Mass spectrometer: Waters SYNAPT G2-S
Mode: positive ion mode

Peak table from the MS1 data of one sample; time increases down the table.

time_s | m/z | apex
71 | 156.9930 | 2.4e2
71 | 155.9952 | 1.5e2
71 | 169.9323 | 1.5e2
74 | 111.9843 | 1.7e3
74 | 113.9766 | 1.7e3
74 | 189.0447 | 9.7e2
74 | 156.0235 | 8.6e2
74 | 139.9638 | 8.5e2
74 | 112.9688 | 7.0e2
74 | 118.9432 | 5.7e2
74 | 160.9647 | 5.4e2
74 | 142.9809 | 5.3e2
74 | 112.9894 | 4.9e2
74 | 252.0115 | 4.2e2
74 | 127.9797 | 4.2e2
74 | 234.9517 | 3.7e2
74 | 195.0654 | 3.7e2
74 | 210.9740 | 3.5e2
74 | 207.9697 | 3.4e2
74 | 223.9797 | 3.4e2
74 | 160.9899 | 3.2e2
74 | 100.9917 | 3.2e2
74 | 155.9865 | 2.8e2
74 | 201.8888 | 2.4e2
74 | 205.9692 | 2.2e2
74 | 140.9889 | 1.8e2
79 | 130.9795 | 1.6e3
79 | 150.9151 | 1.5e3
79 | 156.9752 | 9.2e2
79 | 270.0222 | 8.8e2
79 | 269.9172 | 8.6e2
79 | 168.9256 | 5.3e2
79 | 193.9334 | 4.8e2
79 | 228.8908 | 4.0e2
79 | 193.9434 | 3.7e2
79 | 174.0092 | 3.5e2
79 | 101.9647 | 3.4e2
79 | 199.0226 | 3.4e2
79 | 253.9919 | 3.0e2
79 | 140.9613 | 2.8e2
79 | 373.8130 | 2.1e2
79 | 246.8990 | 2.1e2
82 | 223.0941 | 9.0e2
82 | 208.9563 | 7.7e2
82 | 279.8647 | 7.0e2
82 | 328.9696 | 5.1e2
82 | 179.0639 | 3.9e2
82 | 291.8661 | 3.8e2
82 | 241.8855 | 3.3e2
82 | 158.9670 | 3.3e2
82 | 155.9754 | 2.6e2
82 | 329.9882 | 2.3e2
82 | 347.8171 | 2.3e2
82 | 172.0384 | 2.2e2
82 | 267.1204 | 1.8e2
82 | 263.8693 | 1.7e2
82 | 211.9807 | 1.6e2
87 | 229.8999 | 1.5e3
87 | 305.9518 | 8.0e2
87 | 192.9403 | 5.4e2
87 | 193.9397 | 4.5e2
87 | 189.9449 | 3.5e2
87 | 313.8819 | 2.8e2
87 | 389.8130 | 2.6e2
87 | 367.8265 | 2.4e2
87 | 110.9767 | 2.2e2
87 | 261.9452 | 2.2e2
87 | 131.9877 | 2.0e2
87 | 347.8138 | 1.7e2
87 | 185.9262 | 1.5e2
90 | 173.9305 | 9.3e2
90 | 307.8599 | 6.8e2
90 | 251.9077 | 5.1e2
90 | 156.9621 | 4.1e2
90 | 230.9003 | 3.2e2
90 | 143.9581 | 2.9e2
90 | 258.8850 | 2.5e2
90 | 273.8564 | 1.9e2
90 | 196.9185 | 1.8e2
90 | 297.8751 | 1.7e2
90 | 375.8140 | 1.6e2
94 | 269.9089 | 8.6e2
94 | 219.9366 | 7.5e2
94 | 357.8390 | 5.2e2
94 | 178.9098 | 4.4e2
94 | 202.8959 | 2.7e2
94 | 270.9029 | 2.3e2
94 | 194.9094 | 2.2e2
94 | 425.8318 | 2.0e2
94 | 328.8788 | 1.7e2
94 | 339.8319 | 1.6e2
98 | 100.9324 | 9.1e2
98 | 138.9666 | 4.2e2
98 | 287.9175 | 4.1e2
98 | 282.2213 | 3.5e2
98 | 230.8925 | 3.1e2
98 | 329.8488 | 2.8e2
98 | 305.8613 | 1.8e2
102 | 136.0621 | 9.6e2
102 | 116.9744 | 8.7e2
